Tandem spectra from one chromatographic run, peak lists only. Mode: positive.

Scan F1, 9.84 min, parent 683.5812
>50%: m/z 353.2828
15-50%: m/z 354.2859, 359.2813, 368.2895, 368.7915, 515.4247, 515.9273, 516.4262
4-15%: m/z 221.1507, 242.1496, 321.2404, 355.2863, 359.7861, 367.2653, 369.2850, 385.2729, 516.9218, 597.9520, 643.5820
<4%: m/z 171.0122, 323.2532, 337.2358

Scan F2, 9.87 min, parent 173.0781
>50%: m/z 173.0775
15-50%: m/z 151.9403
4-15%: m/z 114.0658, 130.9299, 133.9331, 143.0824, 149.9940

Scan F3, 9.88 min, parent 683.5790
>50%: m/z 353.2845, 515.4257
15-50%: m/z 354.2857, 359.2793, 359.7809, 367.2638, 368.2880, 368.7911, 515.9250, 516.4244
4-15%: m/z 171.0143, 242.1416, 323.2512, 339.2443, 360.2810, 369.2902, 370.7811, 385.2782, 517.4173, 523.4082, 597.9482, 681.4624

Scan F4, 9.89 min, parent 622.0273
>50%: m/z 323.2541, 622.0286
15-50%: m/z 171.0142, 324.2603
4-15%: m/z 137.0073, 137.0576, 151.0728, 153.0065, 155.0212, 165.0865, 207.1735, 287.9477, 305.2489, 353.2869, 391.2988, 393.9711, 455.9827, 525.3773, 540.0117, 619.3658
<4%: m/z 173.9855, 323.2138

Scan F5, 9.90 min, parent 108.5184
>50%: m/z 87.0059, 96.0103, 98.0170, 105.0130
15-50%: m/z 95.0311, 97.0283

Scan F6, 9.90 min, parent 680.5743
>50%: m/z 353.2849, 368.2860
15-50%: m/z 359.2820, 359.7767, 368.7885, 369.2831, 515.4246, 515.9246, 516.4301
4-15%: m/z 171.0143, 221.1470, 354.2841, 355.2866, 360.2814, 360.7784, 367.2685, 369.7884, 377.7904, 515.5296, 516.9112, 517.4304, 524.9241

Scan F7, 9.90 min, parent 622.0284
>50%: m/z 622.0257
15-50%: m/z 323.2552
4-15%: m/z 137.0567, 155.0185, 171.0144, 295.2249, 307.2572, 319.2186, 321.2397, 323.1940, 324.2605, 367.2594, 391.2966, 477.9927, 558.0222, 619.3667, 620.3903
<4%: m/z 125.0126, 153.0048, 278.0276, 293.2369, 355.2199

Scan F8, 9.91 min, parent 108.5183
>50%: m/z 87.0034, 96.0095, 98.0141
15-50%: m/z 85.9942, 104.0115, 105.0138, 106.0160
4-15%: m/z 98.0716, 105.9473

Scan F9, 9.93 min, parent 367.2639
>50%: m/z 367.2649
4-15%: m/z 200.1166, 202.9670, 305.2473, 326.2495, 327.2584, 335.2700, 336.2699, 345.4161, 359.2868, 365.1269, 365.2787
<4%: m/z 95.0810, 126.0603, 210.1258, 301.2152, 308.1496, 315.2102, 331.2880, 333.6920, 344.4062, 365.2520

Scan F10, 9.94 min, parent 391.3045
>50%: m/z 368.2868, 368.7859
15-50%: m/z 359.2836, 359.7828, 369.2854
4-15%: m/z 195.1295, 203.1381, 212.1515, 221.1485, 222.1541, 233.1433, 291.2016, 293.0872, 341.9772, 353.2819, 359.2471, 360.0072, 360.2775, 369.7911, 373.3344, 377.7939, 387.2614

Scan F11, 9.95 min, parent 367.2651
>50%: m/z 367.2634
4-15%: m/z 85.0677, 95.0193, 147.0802, 212.1354, 218.1128, 221.1489, 337.2612, 357.2242, 359.2183, 365.1408
<4%: m/z 75.0491, 80.0261, 93.0326, 177.0219, 186.9879, 195.9861, 197.1299, 209.1219, 222.1243, 227.1390, 336.2551

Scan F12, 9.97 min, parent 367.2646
>50%: m/z 367.2638
4-15%: m/z 109.1075, 125.0215, 151.1458, 154.0624, 157.0159, 178.1087, 193.1261, 221.1507, 227.9861, 242.1379, 335.2675, 336.2663, 342.2394, 344.2645, 345.2755, 357.2191, 359.2814, 365.1307, 365.2133, 365.2597
<4%: m/z 324.7253

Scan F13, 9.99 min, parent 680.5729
>50%: m/z 353.2856, 368.2851, 515.4276
15-50%: m/z 354.2911, 359.2841, 359.7820, 368.7865, 515.9271, 516.4268
4-15%: m/z 233.1413, 251.1508, 323.2564, 351.2623, 360.2763, 367.2659, 369.2832, 369.8058, 385.2807, 516.9218, 518.4166, 597.9534, 677.4556

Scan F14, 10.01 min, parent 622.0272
>50%: m/z 622.0264
15-50%: m/z 171.0131, 319.2242, 323.2553
4-15%: m/z 137.0529, 151.0742, 151.8115, 153.0009, 267.9326, 269.9303, 295.2231, 303.2495, 304.7890, 305.2443, 321.2383, 324.2393, 324.2640, 353.2849, 391.3066, 393.9732, 540.0068, 619.3721

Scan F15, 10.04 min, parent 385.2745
>50%: m/z 385.2764
15-50%: m/z 143.0109, 157.0280
4-15%: m/z 128.0269, 168.9896, 185.0622, 208.1134, 218.9821, 240.1287, 251.1528, 272.0509, 345.1350, 358.1606, 361.3119, 363.3049, 365.0889, 372.3001, 372.8022, 373.2121, 373.2627, 383.2062, 383.2487

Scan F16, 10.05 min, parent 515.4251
>50%: m/z 368.2866, 368.7867, 515.4307
15-50%: m/z 140.0690, 233.1354, 251.1483, 359.2821, 359.7816, 513.3531
4-15%: m/z 209.1255, 212.1462, 228.9675, 269.2107, 277.2234, 350.2772, 350.7631, 351.2630, 353.0920, 358.2450, 368.2355, 377.1923, 473.2384

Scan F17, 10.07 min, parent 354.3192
>50%: m/z 331.3029, 354.3198
15-50%: m/z 313.2917, 332.3051
4-15%: m/z 75.0269, 77.0048, 95.0162, 117.0739, 131.0900, 349.3129
<4%: m/z 79.0209, 93.0353, 99.0630, 107.0561, 113.0255, 135.0823, 147.0862, 149.0997, 314.2976, 333.3084, 338.3411, 350.3145

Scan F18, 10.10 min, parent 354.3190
>50%: m/z 331.3026, 354.3196
15-50%: m/z 332.3044
4-15%: m/z 75.0259, 77.0054, 93.0369, 95.0162, 113.0265, 117.0737, 131.0893, 147.0848, 313.2918, 349.3116
<4%: m/z 79.0215, 99.0619, 107.0533, 111.0594, 135.0850, 149.0984, 331.2561, 333.3000, 350.3167

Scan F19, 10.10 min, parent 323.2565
>50%: m/z 323.2564
15-50%: m/z 137.0576, 321.2372
4-15%: m/z 83.0105, 107.0499, 179.1019
<4%: m/z 123.1147, 126.0588, 132.9959, 143.0162, 194.1192, 216.8387, 221.1520, 221.1886, 235.2013, 243.1099, 251.0562, 275.8979, 281.0786, 303.0039, 306.2755, 319.6949

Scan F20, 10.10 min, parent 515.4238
>50%: m/z 368.2882
15-50%: m/z 127.1506, 233.1447, 359.2812, 359.7857, 368.7876, 369.2884, 513.3715
4-15%: m/z 130.0407, 171.0129, 232.1312, 236.1094, 243.1499, 244.9682, 303.0865, 307.2068, 327.2724, 336.1408, 342.2599, 350.2779, 357.2370, 492.9137

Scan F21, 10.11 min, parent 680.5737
>50%: m/z 353.2858
15-50%: m/z 354.2878, 359.2812, 368.2870, 368.7850, 515.4279, 515.9245, 516.4244
4-15%: m/z 143.0174, 171.0142, 242.1425, 321.2448, 322.2452, 323.2591, 359.7857, 368.2551, 369.2800, 370.7997, 385.2741, 517.4235, 643.5840, 677.4817

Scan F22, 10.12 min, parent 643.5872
>50%: m/z 171.0140, 391.3070, 643.5889
15-50%: m/z 155.0195
4-15%: m/z 121.0138, 137.0062, 153.0041, 172.0127, 173.0113, 189.0225, 392.3065, 393.3083, 407.3036, 409.2971, 477.3987, 478.3957, 640.5576, 641.5507
<4%: m/z 154.0013, 156.0151, 392.2694, 408.3005

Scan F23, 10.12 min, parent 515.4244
>50%: m/z 359.2847, 368.2906, 368.7883, 515.4241
15-50%: m/z 140.0672, 203.1378, 242.1468, 336.2749, 350.2782, 359.7802, 369.2893, 369.7918, 369.9644, 377.2875, 513.3720
4-15%: m/z 197.1110, 202.1299, 224.8858, 300.2612, 341.2510, 352.7546, 370.1038

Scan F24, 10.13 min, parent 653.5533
>50%: m/z 323.2551
15-50%: m/z 321.2434, 324.2614
4-15%: m/z 85.1020, 137.0574, 171.0217, 301.1707, 319.2323, 320.2310, 322.2376, 344.7667, 355.2190, 367.2639, 368.2643, 370.2798, 405.2753, 485.3867, 486.8766, 491.4184, 491.9103, 492.4151
<4%: m/z 368.7857

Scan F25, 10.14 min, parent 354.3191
>50%: m/z 331.3032, 354.3185
15-50%: m/z 332.3073, 349.3116
4-15%: m/z 77.0051, 95.0163, 117.0741, 131.0891, 313.2936, 333.3046
<4%: m/z 75.0262, 93.0343, 99.0650, 121.0663, 135.0840, 147.0828, 149.0972, 285.2607, 295.2790, 313.2596, 314.3037, 350.3213

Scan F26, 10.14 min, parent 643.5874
>50%: m/z 171.0138, 391.3062, 643.5887
15-50%: m/z 137.0069, 153.0046, 155.0193, 172.0152, 392.3081
4-15%: m/z 121.0106, 156.0187, 173.0107, 393.3042, 407.2993, 408.2990, 476.8986, 640.5502
<4%: m/z 122.0147, 154.9959, 322.2438, 344.2647, 476.3806, 641.5778

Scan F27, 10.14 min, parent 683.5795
>50%: m/z 353.2866
15-50%: m/z 354.2890, 368.2857, 385.2766, 515.4253
4-15%: m/z 321.2444, 323.2617, 355.2887, 359.2804, 359.7768, 368.7899, 515.9244, 516.4236, 516.9252
<4%: m/z 137.0576, 143.0124, 350.7750, 354.2531, 360.2844, 369.2839, 386.2748, 517.4236

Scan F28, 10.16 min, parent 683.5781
>50%: m/z 353.2852
15-50%: m/z 354.2889, 368.2872, 515.4258
4-15%: m/z 323.2541, 355.2845, 359.2836, 360.2823, 367.2662, 368.7874, 385.2765, 515.9250, 516.4291, 523.4146
<4%: m/z 171.0151, 191.1470, 221.1524, 350.7796, 359.7831, 369.2904, 377.2907, 516.9370

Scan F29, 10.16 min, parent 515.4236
>50%: m/z 359.2811, 368.2882, 368.7893, 515.4270
15-50%: m/z 140.0660, 251.1537, 359.7882, 369.2912, 377.2960, 387.2578, 405.2590, 513.3724
4-15%: m/z 191.1488, 212.1476, 257.9178, 298.2206, 337.2865, 361.7821, 367.8918, 374.2482, 387.1570, 492.4038

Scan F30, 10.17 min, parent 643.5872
>50%: m/z 171.0148, 643.5900
15-50%: m/z 153.0040, 155.0188, 391.3072, 392.3063
4-15%: m/z 121.0140, 137.0079, 139.0251, 154.0060, 156.9985, 172.0151, 173.0148, 393.3015, 407.2972, 477.4049, 478.4051, 640.5620, 641.4775
<4%: m/z 140.0689, 479.4050, 641.5622

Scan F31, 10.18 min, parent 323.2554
>50%: m/z 323.2527
15-50%: m/z 83.0112
4-15%: m/z 85.1013, 137.0558, 150.9713, 170.1145, 197.1280, 221.1883, 224.1223, 236.9152, 280.2264, 283.2567, 304.1558, 311.1515, 321.2350

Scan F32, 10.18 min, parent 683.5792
>50%: m/z 353.2853
15-50%: m/z 354.2879, 515.4242
4-15%: m/z 355.2846, 359.2819, 359.7845, 368.2875, 368.7888, 369.2903, 385.2796, 515.9312, 516.4274
<4%: m/z 221.1464, 242.1476, 323.2551, 350.2834, 353.2244, 370.2908, 516.9283, 517.4225, 523.4172, 643.5879

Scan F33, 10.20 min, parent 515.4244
>50%: m/z 368.2858
15-50%: m/z 221.1521, 359.2816, 360.2850, 368.7881, 513.3766, 515.4227
4-15%: m/z 97.0702, 164.0826, 182.0972, 212.1495, 346.1088, 351.2809, 352.2449, 359.7810, 360.7841, 363.1594, 369.7850, 370.2800, 405.2325, 492.4237, 512.3741

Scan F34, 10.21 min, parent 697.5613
>50%: m/z 367.2629, 455.2968, 697.5634
15-50%: m/z 368.2668, 369.2776, 531.9187
4-15%: m/z 121.0191, 213.0064, 229.0031, 247.0100, 250.1429, 364.7701, 366.2766, 370.2817, 385.2813, 405.2794, 449.8123, 456.3026, 457.2978, 531.4222, 532.4233, 695.4825

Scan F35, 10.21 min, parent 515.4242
>50%: m/z 368.2886
15-50%: m/z 221.1513, 242.1505, 359.2823, 359.7874, 368.7861, 369.2888, 513.3368, 513.3848, 515.4247
4-15%: m/z 177.1016, 191.8229, 200.1517, 212.1409, 228.7355, 235.9725, 250.9094, 332.3108, 341.2774, 361.1630, 363.1673, 406.2834

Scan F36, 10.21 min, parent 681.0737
>50%: m/z 353.2844
15-50%: m/z 354.2865, 359.2803, 368.2914, 515.4247, 515.9218
4-15%: m/z 242.1463, 350.2761, 350.7762, 355.2846, 359.7840, 360.2813, 368.7869, 369.2834, 516.4273, 516.9157, 597.9476
<4%: m/z 143.0118, 212.1508, 385.2657, 387.2678, 517.4088

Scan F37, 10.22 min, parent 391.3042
>50%: m/z 368.2875
15-50%: m/z 233.1404, 359.2841, 359.7805, 368.7875, 369.2883
4-15%: m/z 155.0166, 201.0853, 212.1468, 217.0104, 221.1525, 242.1490, 243.1486, 244.1884, 350.2775, 351.2933, 353.2874, 359.7299, 359.9955, 360.2804, 369.7601, 370.7900

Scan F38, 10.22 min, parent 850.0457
>50%: m/z 807.9998
15-50%: m/z 368.2887, 515.4281, 515.9247, 809.0029, 850.0456
4-15%: m/z 221.1494, 299.9222, 350.7866, 359.2873, 359.7823, 360.2834, 368.7938, 369.2868, 516.4249, 516.9235, 517.4167, 523.4215, 563.9829, 675.9737, 846.6008, 847.4577

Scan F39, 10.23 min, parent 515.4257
>50%: m/z 359.2788, 368.2861, 515.4302
15-50%: m/z 221.1513, 242.1482, 368.7848, 369.2894, 513.3676
4-15%: m/z 147.0802, 186.9964, 230.0149, 235.9606, 237.1154, 240.9085, 307.1087, 317.1959, 335.7619, 359.3288, 359.7751, 363.1740, 407.2788, 420.2420

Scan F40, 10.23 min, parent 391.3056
>50%: m/z 359.2841, 368.2867, 368.7872
15-50%: m/z 212.1473, 221.1468, 233.1403, 242.1483, 350.2774, 353.2849, 359.7857, 360.2896, 369.2947
4-15%: m/z 171.0115, 305.2528, 317.1740, 334.1259, 359.4104, 360.0095, 360.7856, 369.2610, 370.2835, 380.7953

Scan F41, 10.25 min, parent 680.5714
>50%: m/z 353.2850
15-50%: m/z 354.2895, 359.2842, 368.2858, 368.7892, 515.4255, 515.9283
4-15%: m/z 212.1455, 221.1489, 242.1515, 353.2140, 359.7842, 360.2856, 369.2823, 369.7945, 516.4314, 516.9285, 597.9552, 643.5825
<4%: m/z 379.7940, 385.2710, 391.3033

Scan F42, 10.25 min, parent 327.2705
>50%: m/z 327.2726
15-50%: m/z 117.0376
4-15%: m/z 77.0060, 80.9529, 85.1187, 95.0895, 99.0449, 118.0341, 125.1375, 186.9965, 197.1212, 207.1332, 209.1332, 219.1838, 249.2582, 269.2188, 279.8999, 281.8989, 303.2857, 325.0298, 325.1571, 325.2586

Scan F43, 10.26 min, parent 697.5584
>50%: m/z 367.2632, 697.5574
15-50%: m/z 368.2686, 369.2778, 455.2983, 531.4239
4-15%: m/z 210.9990, 250.1376, 251.1317, 337.2353, 351.2895, 353.2897, 357.1959, 357.2696, 397.7751, 405.2605, 455.2344, 456.3014, 531.9188, 532.4197, 532.9126, 680.5388

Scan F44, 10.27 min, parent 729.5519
>50%: m/z 367.2652
15-50%: m/z 369.2765, 385.2796
4-15%: m/z 143.0163, 213.0065, 332.2968, 357.2308, 368.2589, 386.2819, 419.2223, 430.2940, 524.4212, 525.4059, 525.9108
<4%: m/z 259.0446, 297.2532, 323.2566, 349.3114, 366.2662, 445.2539, 487.2943, 526.4127

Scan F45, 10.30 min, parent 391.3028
>50%: m/z 359.2806, 368.2892, 368.7906
15-50%: m/z 221.1531, 242.1441, 359.7826, 369.2914
4-15%: m/z 149.0234, 153.0031, 182.1499, 212.1428, 233.1420, 251.1497, 285.1524, 295.6933, 350.2802, 353.2878, 359.2463, 360.2822, 360.7828, 369.7899, 389.2526

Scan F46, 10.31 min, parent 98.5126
>50%: m/z 87.0042, 96.0107
15-50%: m/z 88.0052, 88.0269, 89.0951, 96.0372, 97.0115
4-15%: m/z 86.0039, 94.9416

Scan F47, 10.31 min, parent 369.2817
>50%: m/z 369.2862
15-50%: m/z 360.2935, 367.2693
4-15%: m/z 116.9940, 121.0968, 131.0362, 221.1479, 242.1475, 251.1484, 268.2656, 289.0894, 309.2427, 335.7572, 345.2715, 348.1659, 350.2719, 359.2753, 359.7520, 359.7836, 367.2345
<4%: m/z 113.0311, 335.2698

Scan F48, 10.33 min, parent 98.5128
>50%: m/z 96.0077, 97.0105
15-50%: m/z 82.9980, 87.0042, 90.9430

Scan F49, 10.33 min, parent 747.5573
>50%: m/z 385.2744
15-50%: m/z 143.0142, 386.2751
4-15%: m/z 213.0094, 385.2263, 387.2775, 577.5332, 745.5228
<4%: m/z 157.0256, 161.0257, 184.0724, 195.0915, 203.0223, 239.2396, 247.0675, 277.2459, 388.2705, 399.2501, 415.2685, 433.2610, 506.3626, 541.3794

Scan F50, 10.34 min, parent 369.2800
>50%: m/z 369.2796
15-50%: m/z 359.2813, 367.2614
4-15%: m/z 186.9825, 193.1234, 197.1316, 209.1140, 212.1444, 221.1478, 223.1432, 242.1425, 249.0347, 285.1645, 300.0993, 326.2437, 339.6995, 350.2752, 355.0760, 355.1025, 359.6760, 360.0278, 367.1916

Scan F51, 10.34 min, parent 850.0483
>50%: m/z 808.0022
15-50%: m/z 359.2815, 359.7855, 368.2900, 368.7845, 515.4255, 515.9233, 809.0143, 850.0479
4-15%: m/z 360.2819, 369.2886, 516.4247, 516.9330, 517.4263, 524.4426, 524.9314, 583.9790, 675.9745, 810.0073, 846.6166, 847.6108, 848.5440

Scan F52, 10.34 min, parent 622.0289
>50%: m/z 622.0314
15-50%: m/z 171.0156
4-15%: m/z 155.0190, 247.9283, 265.9385, 291.9376, 323.2554, 324.2617, 329.9556, 331.9611, 391.3022, 393.9614, 475.9949, 619.3979
<4%: m/z 153.0038, 245.9377, 246.9180, 272.8859, 353.2799, 497.7742, 619.2534, 620.4343

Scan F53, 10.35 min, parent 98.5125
>50%: m/z 96.0095, 97.0087
15-50%: m/z 87.0085
4-15%: m/z 74.9378, 78.0046

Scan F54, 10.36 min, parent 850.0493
>50%: m/z 807.9988
15-50%: m/z 359.2789, 359.7811, 368.2869, 368.7894, 515.9288, 516.4264, 809.0116, 850.0482
4-15%: m/z 350.2843, 360.2860, 360.7788, 362.2733, 369.2902, 369.7904, 515.4289, 517.4175, 518.4082, 543.9618, 675.9803, 846.6271, 847.5686

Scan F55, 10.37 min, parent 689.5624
>50%: m/z 523.4125, 523.9151, 524.4112, 525.4156, 687.4797
15-50%: m/z 197.0632, 331.2983, 354.2878, 355.2790, 386.2831, 522.9164, 524.9061, 526.4088
4-15%: m/z 226.9317, 260.9510, 323.2556, 332.3089, 353.2844, 356.2947, 366.2807, 522.2537, 525.9134

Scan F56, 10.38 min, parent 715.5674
>50%: m/z 385.2749
15-50%: m/z 143.0137, 386.2767
4-15%: m/z 157.0287, 382.2637, 382.3233, 526.4137, 713.4931
<4%: m/z 144.0158, 199.0789, 228.9984, 242.9549, 369.2798, 383.2581, 385.1835, 387.2796, 388.2747, 389.1948, 525.9167, 553.9227, 712.5382, 712.5594

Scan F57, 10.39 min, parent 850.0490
>50%: m/z 808.0029
15-50%: m/z 359.2858, 359.7842, 368.2893, 368.7856, 515.4231, 515.9212, 516.4312, 516.9191, 675.9763, 809.0002, 850.0515
4-15%: m/z 212.1468, 245.9326, 360.2787, 369.2619, 369.2855, 517.4141, 522.9260, 523.4020, 523.9184, 847.5999

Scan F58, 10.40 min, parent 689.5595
>50%: m/z 523.4163, 524.4184, 525.4175
15-50%: m/z 195.0653, 307.2065, 331.2998, 353.2896, 354.2862, 366.7775, 367.2728, 385.2713, 522.9128, 523.9110, 524.9098, 525.9101, 526.9155, 687.4839
4-15%: m/z 260.9621, 332.3157, 355.2862, 356.2706, 687.5194

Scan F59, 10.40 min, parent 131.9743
>50%: m/z 88.0044, 97.0097, 120.0273
15-50%: m/z 86.0996, 87.0881, 90.9495, 101.9514, 106.0131, 107.0136, 107.8800, 112.8533, 113.9570, 115.9597, 121.0209, 131.9780

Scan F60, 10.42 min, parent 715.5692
>50%: m/z 385.2750
15-50%: m/z 143.0143, 386.2764
4-15%: m/z 114.0100, 382.2696, 526.4042, 713.4999
<4%: m/z 109.0999, 132.9924, 157.0294, 160.1281, 185.0576, 199.0732, 201.0887, 244.9793, 257.0339, 277.2538, 381.3100, 387.2762, 391.2717, 525.9011, 527.3945

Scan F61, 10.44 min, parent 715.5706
>50%: m/z 385.2754
15-50%: m/z 143.0139, 386.2800
4-15%: m/z 132.9951, 382.2794, 387.2851, 712.5331, 713.5095
<4%: m/z 144.0161, 157.0318, 171.0397, 185.0584, 226.9735, 229.0047, 283.1765, 335.2755, 367.2514, 369.2771, 370.2803, 381.3217, 382.7579, 389.2797

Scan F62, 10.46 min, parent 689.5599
>50%: m/z 523.4112, 523.9138, 524.4149, 524.9066
15-50%: m/z 173.0221, 226.9495, 313.2947, 331.3042, 355.2776, 356.2819, 359.3331, 385.2774, 407.3058, 479.2314, 522.8629, 522.9100, 525.4070, 525.9167, 687.4739
4-15%: m/z 349.3681, 354.2885, 526.9274

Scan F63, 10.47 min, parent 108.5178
>50%: m/z 96.0095
15-50%: m/z 86.0021, 87.0039, 90.9037, 97.0084, 98.0144, 98.1198, 105.0123, 106.9899, 107.0168

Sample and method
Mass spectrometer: maXis
Run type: blank
Data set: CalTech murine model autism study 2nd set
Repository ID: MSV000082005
